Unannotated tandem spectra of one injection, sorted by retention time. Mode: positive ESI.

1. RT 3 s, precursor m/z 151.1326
**very strong, above 70% of base peak** 135.1043
**strong, 30-70%** 134.0966; 136.1049; 151.1311
**medium, 10-30%** 105.0539; 112.0111; 119.0740; 120.0811; 130.0347; 132.0035; 133.0073
**weak, below 10%** 128.0182; 136.9298; 136.9787

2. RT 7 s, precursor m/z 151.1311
**very strong, above 70% of base peak** 135.1039
**medium, 10-30%** 134.0966; 136.1071; 151.1292
**weak, below 10%** 91.0019; 106.0658; 107.0727; 119.0742; 120.0800; 121.0847; 133.0889; 137.1126; 146.9973; 148.1326

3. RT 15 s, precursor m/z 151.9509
**very strong, above 70% of base peak** 135.1036; 150.1281
**strong, 30-70%** 134.0961
**medium, 10-30%** 136.1062
**weak, below 10%** 105.9626; 106.0682; 107.0717; 107.0852; 107.9597; 111.9354; 120.0828; 121.0855; 136.0654; 137.1092

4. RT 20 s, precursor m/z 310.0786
**very strong, above 70% of base peak** 174.0378
**medium, 10-30%** 113.0344; 131.0033; 140.0022; 149.0101; 150.9810; 153.0410; 159.0287; 200.0278; 239.0452
**weak, below 10%** 185.0007; 214.9611; 231.0396; 242.0425

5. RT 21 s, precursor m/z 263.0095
**very strong, above 70% of base peak** 137.0446; 153.0413
**medium, 10-30%** 110.0352; 124.0193; 130.9980; 136.0136; 150.9806; 151.0487; 152.0540; 154.0246; 154.0465; 186.9978; 192.9601; 197.0963

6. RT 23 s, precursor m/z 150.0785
**very strong, above 70% of base peak** 135.1037; 150.0767
**medium, 10-30%** 120.0806; 123.0656; 133.0316; 134.0948; 135.0520; 136.0120
**weak, below 10%** 94.0822; 108.0440; 109.0490; 110.0333; 135.0294; 136.1055

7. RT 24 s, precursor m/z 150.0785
**very strong, above 70% of base peak** 135.1036
**strong, 30-70%** 134.0953; 150.0757
**medium, 10-30%** 110.0386; 120.0831; 135.0291; 136.1062
**weak, below 10%** 105.0589; 106.0803; 108.0456; 122.0954; 133.0529; 135.0521; 145.0819

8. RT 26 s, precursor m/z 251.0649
**very strong, above 70% of base peak** 136.0612
**medium, 10-30%** 110.0712; 127.0484; 135.0138; 137.0463; 155.0786; 166.1345; 178.1345; 183.0098; 190.1356; 216.0712
**weak, below 10%** 119.0376; 188.0639; 233.0372

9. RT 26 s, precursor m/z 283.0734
**very strong, above 70% of base peak** 152.0554
**medium, 10-30%** 132.1017; 135.0294; 155.0809
**weak, below 10%** 110.0339; 113.0307; 136.0285; 153.0572; 156.0849; 195.0627; 219.0723; 239.0364; 263.0639; 283.0703

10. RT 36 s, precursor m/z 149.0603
**very strong, above 70% of base peak** 135.1033
**strong, 30-70%** 134.0969
**medium, 10-30%** 120.0824
**weak, below 10%** 91.0531; 93.0734; 103.0542; 107.0541; 107.0727; 108.9985; 110.0065; 115.0283; 118.0684; 132.0051; 136.1037

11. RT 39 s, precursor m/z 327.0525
**very strong, above 70% of base peak** 166.0867
**strong, 30-70%** 120.0800
**medium, 10-30%** 164.9979; 169.0963; 183.0067; 183.0433; 219.0250; 267.0760; 267.2635; 274.0836; 283.0399; 286.0206; 301.0526; 310.1348

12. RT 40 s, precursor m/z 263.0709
**very strong, above 70% of base peak** 149.0306
**strong, 30-70%** 107.0500; 110.1004; 117.0572; 135.0683; 136.0725; 138.0708; 141.0283; 141.0622; 153.1052; 169.0924; 174.0845; 178.0667; 205.0349

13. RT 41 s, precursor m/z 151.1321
**very strong, above 70% of base peak** 135.1041
**strong, 30-70%** 151.1307
**medium, 10-30%** 120.0807; 134.0959
**weak, below 10%** 104.0445; 105.0681; 106.0639; 107.0504; 121.0848; 128.0181; 132.0028; 133.0567; 134.0614; 136.1064

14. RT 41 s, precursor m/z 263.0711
**very strong, above 70% of base peak** 149.0309
**strong, 30-70%** 107.0491; 136.0748; 221.0904
**medium, 10-30%** 113.0689; 115.0518; 128.9882; 151.0266; 181.0953; 183.0139; 219.1111; 221.0315; 240.0093; 261.1344

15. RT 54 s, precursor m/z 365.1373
**very strong, above 70% of base peak** 365.1363
**medium, 10-30%** 130.9980; 150.0255; 150.0742; 182.8899; 182.9545; 200.9660; 215.1390; 237.1185; 297.0592; 321.7121; 325.2137; 347.1395; 363.0664

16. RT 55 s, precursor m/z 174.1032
**very strong, above 70% of base peak** 174.1028
**medium, 10-30%** 102.9573; 107.0153; 113.1048; 115.0027; 122.0568; 133.0062; 135.0059; 136.9926; 138.9820; 140.0433; 148.0817; 150.0168; 172.0790

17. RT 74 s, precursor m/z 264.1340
**very strong, above 70% of base peak** 232.0996
**strong, 30-70%** 91.0550; 123.0724; 131.0031; 172.1207; 174.9889; 204.9152; 216.0789; 221.9408; 225.0677; 225.1125; 236.9146; 249.0558; 250.1153

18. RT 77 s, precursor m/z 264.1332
**very strong, above 70% of base peak** 264.1312
**medium, 10-30%** 171.1102; 216.0799
**weak, below 10%** 91.0569; 117.0542; 130.0618; 183.0864; 202.9599; 219.0535; 231.0872; 238.0923; 240.1080; 247.2062; 262.1154

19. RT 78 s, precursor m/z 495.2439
**very strong, above 70% of base peak** 259.1137
**medium, 10-30%** 260.1184; 344.1097
**weak, below 10%** 173.0384; 254.1095; 257.0880; 264.1314; 278.1262; 298.1066; 299.1015; 325.2377; 327.1139; 358.9484; 375.1250

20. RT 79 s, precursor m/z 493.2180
**very strong, above 70% of base peak** 259.1136
**strong, 30-70%** 321.0858
**medium, 10-30%** 201.0035; 219.0123; 237.0279; 260.1151; 264.1331; 280.0978; 293.0878; 322.0941; 344.1154; 390.9692
**weak, below 10%** 170.9972; 276.0806

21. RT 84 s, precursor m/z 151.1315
**very strong, above 70% of base peak** 135.1037
**strong, 30-70%** 134.0975; 151.1279
**medium, 10-30%** 105.0722; 120.0810; 130.0346; 136.1079
**weak, below 10%** 93.0676; 119.0783; 132.0002; 134.9989; 135.0329; 148.1083; 149.0568

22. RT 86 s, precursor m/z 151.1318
**very strong, above 70% of base peak** 135.1040
**strong, 30-70%** 134.0959
**medium, 10-30%** 120.0795; 136.1046; 151.1283
**weak, below 10%** 97.0725; 105.0599; 106.0680; 107.0809; 110.0086; 110.9729; 132.0008; 146.0592; 149.1083

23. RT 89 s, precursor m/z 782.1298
**very strong, above 70% of base peak** 144.0803
**strong, 30-70%** 161.1067
**medium, 10-30%** 145.0836; 622.0247
**weak, below 10%** 143.0717; 144.1653; 146.0833; 162.1063; 304.9938; 475.9998; 486.5303; 540.0103; 623.0253; 762.9520

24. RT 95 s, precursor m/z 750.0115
**very strong, above 70% of base peak** 130.1593
**medium, 10-30%** 131.1635; 705.9737
**weak, below 10%** 126.0666; 129.0506; 393.9776; 423.8784; 455.9855; 532.0422; 622.0162; 623.0513; 706.9908; 724.0256; 750.0124

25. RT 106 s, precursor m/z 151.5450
**very strong, above 70% of base peak** 135.1040
**strong, 30-70%** 134.0967
**medium, 10-30%** 96.9647; 110.0085; 120.0793; 121.0255; 131.0282; 132.0048; 136.1070; 140.0338; 149.0469; 150.0116
**weak, below 10%** 94.0628; 134.1308

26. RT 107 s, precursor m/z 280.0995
**very strong, above 70% of base peak** 102.9310; 111.1176; 147.0973; 154.0720; 197.0550; 227.1295; 233.0674; 261.1174; 280.0964
**strong, 30-70%** 155.0864; 173.0330; 215.0804; 241.1358; 244.0744

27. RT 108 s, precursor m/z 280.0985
**very strong, above 70% of base peak** 136.0745; 261.1196; 280.0969
**strong, 30-70%** 135.9602; 137.0763; 147.0867; 154.0769; 166.0883; 175.1521; 223.0911; 233.1326; 239.0851; 243.1147; 250.0932

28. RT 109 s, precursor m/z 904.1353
**very strong, above 70% of base peak** 283.1045; 644.0098
**medium, 10-30%** 645.0109
**weak, below 10%** 262.1379; 284.1096; 525.1556; 546.1954; 579.7080; 645.2802; 646.0377; 651.1121; 684.6431; 705.9641; 888.1702

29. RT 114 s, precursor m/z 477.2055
**very strong, above 70% of base peak** 283.1054
**strong, 30-70%** 281.0803; 299.0896; 317.1009
**medium, 10-30%** 253.0854; 271.0956; 284.1069; 300.0939; 318.1013
**weak, below 10%** 216.0609; 235.0744; 254.0854; 282.0840; 289.1072

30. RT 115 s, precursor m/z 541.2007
**very strong, above 70% of base peak** 283.1046
**medium, 10-30%** 284.1068; 317.0800; 335.0912; 345.0746; 363.0853
**weak, below 10%** 299.0690; 300.0723; 318.0819; 336.0920; 346.0791; 346.1603; 346.6621; 364.0826

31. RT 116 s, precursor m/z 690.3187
**very strong, above 70% of base peak** 315.0623; 493.1740
**strong, 30-70%** 297.0526; 316.0775; 334.0896; 465.1833; 494.1823; 495.1772; 512.2010; 513.1833
**medium, 10-30%** 272.0772; 299.0675; 447.1562; 449.1710

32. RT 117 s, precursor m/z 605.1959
**very strong, above 70% of base peak** 280.0958
**strong, 30-70%** 299.0692; 317.0804; 335.0902
**medium, 10-30%** 261.1238; 336.0934; 345.0735; 363.0815; 410.1535; 410.6559
**weak, below 10%** 154.0733; 346.0908; 378.1548; 559.1830

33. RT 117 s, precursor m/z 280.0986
**very strong, above 70% of base peak** 280.0959
**strong, 30-70%** 155.0831; 229.0921; 234.1098
**medium, 10-30%** 107.0488; 151.0657; 151.1244; 180.0561; 197.1287; 219.1109; 225.0947; 249.1187; 261.1241; 271.0907

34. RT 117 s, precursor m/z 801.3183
**very strong, above 70% of base peak** 280.0957
**strong, 30-70%** 345.0748; 363.0853; 410.1523
**medium, 10-30%** 283.1039; 299.0685; 317.0804; 335.0888; 410.6546; 540.2104; 541.1977; 605.1865
**weak, below 10%** 540.7125; 559.1824

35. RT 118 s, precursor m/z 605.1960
**very strong, above 70% of base peak** 280.0954
**strong, 30-70%** 299.0683; 317.0800; 345.0729
**medium, 10-30%** 261.1233; 281.1017; 335.0886; 336.0952; 363.0883; 364.0993; 378.1535; 410.1550; 410.6525; 559.1833

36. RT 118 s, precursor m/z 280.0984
**very strong, above 70% of base peak** 280.0956
**medium, 10-30%** 136.0694; 137.0391; 177.0644; 189.0614; 193.0223; 194.0190; 219.1101; 234.1078; 240.1049; 243.1241; 261.1210; 271.1788; 278.0284

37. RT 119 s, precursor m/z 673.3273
**very strong, above 70% of base peak** 280.0946
**strong, 30-70%** 281.0793; 299.0891; 317.1015; 410.1519; 477.1987
**medium, 10-30%** 261.1205; 282.0939; 335.0869; 410.6535; 413.1643; 478.2037; 495.2139
**weak, below 10%** 254.0842

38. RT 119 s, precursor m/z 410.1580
**very strong, above 70% of base peak** 280.0949
**medium, 10-30%** 136.0766; 211.0370; 212.0675; 219.1125; 261.1233; 281.0941; 282.0924; 299.0793; 317.0820; 318.0879; 335.0943
**weak, below 10%** 283.1053; 324.0580

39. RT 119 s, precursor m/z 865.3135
**very strong, above 70% of base peak** 345.0749; 605.1890
**strong, 30-70%** 335.0914; 363.0855
**medium, 10-30%** 299.0720; 300.0726; 317.0809; 346.0823; 364.0916; 559.1844; 606.1909; 607.2024
**weak, below 10%** 318.0768; 560.1847

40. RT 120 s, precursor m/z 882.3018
**very strong, above 70% of base peak** 333.0504; 361.0476
**strong, 30-70%** 575.1580; 622.1835
**medium, 10-30%** 315.0413; 359.0491; 360.0507; 362.0540; 381.0772; 574.1608; 576.1652; 621.1645; 623.1725; 624.1791

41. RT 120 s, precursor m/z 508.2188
**very strong, above 70% of base peak** 280.0951
**medium, 10-30%** 261.1205; 299.0727; 410.6513
**weak, below 10%** 137.0787; 155.0816; 213.0278; 249.0747; 251.0962; 281.0988; 317.0733; 335.0890; 378.6796; 410.1505

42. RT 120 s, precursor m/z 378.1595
**very strong, above 70% of base peak** 280.0970
**strong, 30-70%** 335.0892
**medium, 10-30%** 113.0963; 135.0290; 136.0711; 214.0253; 223.0273; 253.0605; 261.1213; 271.0738; 281.0950; 299.0684; 315.0609; 317.0829

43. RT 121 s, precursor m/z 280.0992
**very strong, above 70% of base peak** 280.0963
**medium, 10-30%** 107.0472; 136.0742; 193.0164; 211.0399; 229.0464; 261.1201
**weak, below 10%** 119.0471; 153.0683; 154.0729; 163.0061; 247.0602; 262.1263; 265.1043

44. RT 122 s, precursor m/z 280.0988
**very strong, above 70% of base peak** 280.0952
**strong, 30-70%** 261.1220
**medium, 10-30%** 107.0492; 136.0746; 155.0798; 193.0240; 262.1252
**weak, below 10%** 108.0498; 124.0037; 127.0853; 170.0097; 181.0268; 183.0460; 237.0218

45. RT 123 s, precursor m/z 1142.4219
**very strong, above 70% of base peak** 380.0755; 622.1810
**strong, 30-70%** 362.0634
**medium, 10-30%** 363.0674; 381.0778; 623.1819; 882.2961
**weak, below 10%** 299.0654; 398.0862; 559.1800; 624.1853; 625.1753; 883.2891; 884.3049

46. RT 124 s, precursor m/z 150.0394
**very strong, above 70% of base peak** 135.1037
**strong, 30-70%** 120.0803; 134.0961
**medium, 10-30%** 88.0138; 118.9806; 136.1050
**weak, below 10%** 107.0727; 110.0064; 121.0824; 122.0941; 131.0943; 131.9982; 138.0895; 148.1110

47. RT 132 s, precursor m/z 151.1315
**very strong, above 70% of base peak** 135.1030
**strong, 30-70%** 134.0958; 136.1053
**medium, 10-30%** 104.0141; 105.0722; 107.0480; 110.0089; 132.0035; 134.0041; 151.1290
**weak, below 10%** 107.0706; 110.9750; 122.0171; 149.0739

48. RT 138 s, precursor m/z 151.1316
**very strong, above 70% of base peak** 135.1039
**strong, 30-70%** 134.0933
**medium, 10-30%** 120.0792; 151.1302
**weak, below 10%** 107.0747; 110.9771; 114.9152; 118.0662; 121.0824; 128.0170; 132.0036; 136.1097; 137.0834; 138.0942

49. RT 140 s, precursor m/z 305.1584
**very strong, above 70% of base peak** 305.1551
**medium, 10-30%** 273.1276
**weak, below 10%** 132.9625; 162.0226; 184.0058; 227.1451; 243.0961; 246.1184; 264.1234; 264.2301; 267.8266; 285.1448; 287.2018; 301.0997

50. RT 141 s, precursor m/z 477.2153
**very strong, above 70% of base peak** 251.0818
**medium, 10-30%** 249.1194; 252.0836
**weak, below 10%** 207.0317; 250.1238; 253.0787; 267.0439; 267.1270; 268.1384; 269.0896; 269.1408; 285.0503; 303.0781; 369.1666

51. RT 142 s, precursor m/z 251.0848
**very strong, above 70% of base peak** 231.1106; 249.1190
**strong, 30-70%** 119.0283; 146.0568; 158.9067; 176.0515; 181.0750; 207.1377; 215.0280; 222.0950; 229.1044; 233.0797; 236.0851; 238.0954

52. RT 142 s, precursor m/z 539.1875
**very strong, above 70% of base peak** 285.0559; 331.0599
**strong, 30-70%** 267.0436; 311.0930; 313.0522
**medium, 10-30%** 219.0375; 299.0657; 301.1095; 303.0665; 319.1107; 329.0992; 332.0690; 347.1110; 511.1846

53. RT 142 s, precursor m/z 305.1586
**very strong, above 70% of base peak** 264.1193; 273.1279
**strong, 30-70%** 167.1261; 182.0699; 229.0954; 255.1257
**medium, 10-30%** 143.0348; 170.0616; 181.0975; 187.1153; 204.0728; 217.1959; 246.0248; 264.1492

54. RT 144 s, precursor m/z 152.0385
**very strong, above 70% of base peak** 150.1262
**strong, 30-70%** 135.1028
**medium, 10-30%** 106.9718; 110.0085; 110.9729; 120.0782; 132.0047; 134.0957; 136.1057; 137.0321; 148.0599
**weak, below 10%** 100.9538; 136.9413; 137.1090

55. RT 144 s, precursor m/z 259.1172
**very strong, above 70% of base peak** 259.1144
**weak, below 10%** 115.0496; 127.1123; 136.0763; 173.0069; 180.0507; 185.1309; 192.0641; 196.0925; 202.0084; 222.1187; 235.0527; 237.1351; 241.1545

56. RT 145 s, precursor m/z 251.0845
**very strong, above 70% of base peak** 251.0838
**medium, 10-30%** 123.0150; 145.0489; 179.0720; 185.1281; 190.0751; 192.9974; 199.0015; 202.0734; 203.1811; 227.1386; 230.0969; 231.1116; 239.1067

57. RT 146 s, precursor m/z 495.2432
**very strong, above 70% of base peak** 259.1151
**medium, 10-30%** 260.1196; 471.2116
**weak, below 10%** 140.0186; 224.9901; 241.0827; 261.1177; 269.0807; 277.1083; 305.1035; 313.1110; 331.0645; 448.5442; 453.2018

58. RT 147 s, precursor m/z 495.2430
**very strong, above 70% of base peak** 259.1147
**medium, 10-30%** 98.9720; 176.9637; 185.9519; 195.9810; 245.0923; 260.1262; 261.1239; 305.9955; 309.0213; 396.4858; 420.0966; 449.5444; 457.9849

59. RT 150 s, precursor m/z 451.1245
**very strong, above 70% of base peak** 451.1185
**medium, 10-30%** 331.1703
**weak, below 10%** 142.9325; 187.0309; 237.9633; 259.0482; 283.1161; 309.1297; 328.0648; 341.2383; 356.8738; 359.2463; 363.0814; 383.0847

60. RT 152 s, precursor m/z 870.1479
**very strong, above 70% of base peak** 644.0061
**medium, 10-30%** 209.0755; 249.1224; 366.9139; 372.1820; 456.4911; 489.1499; 526.3679; 529.4102; 570.0787; 622.0295; 655.7568; 694.5467; 697.5868

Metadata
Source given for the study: mixed oral bacterial isolates
Mass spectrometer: maXis
Material: biofilm extract
Study: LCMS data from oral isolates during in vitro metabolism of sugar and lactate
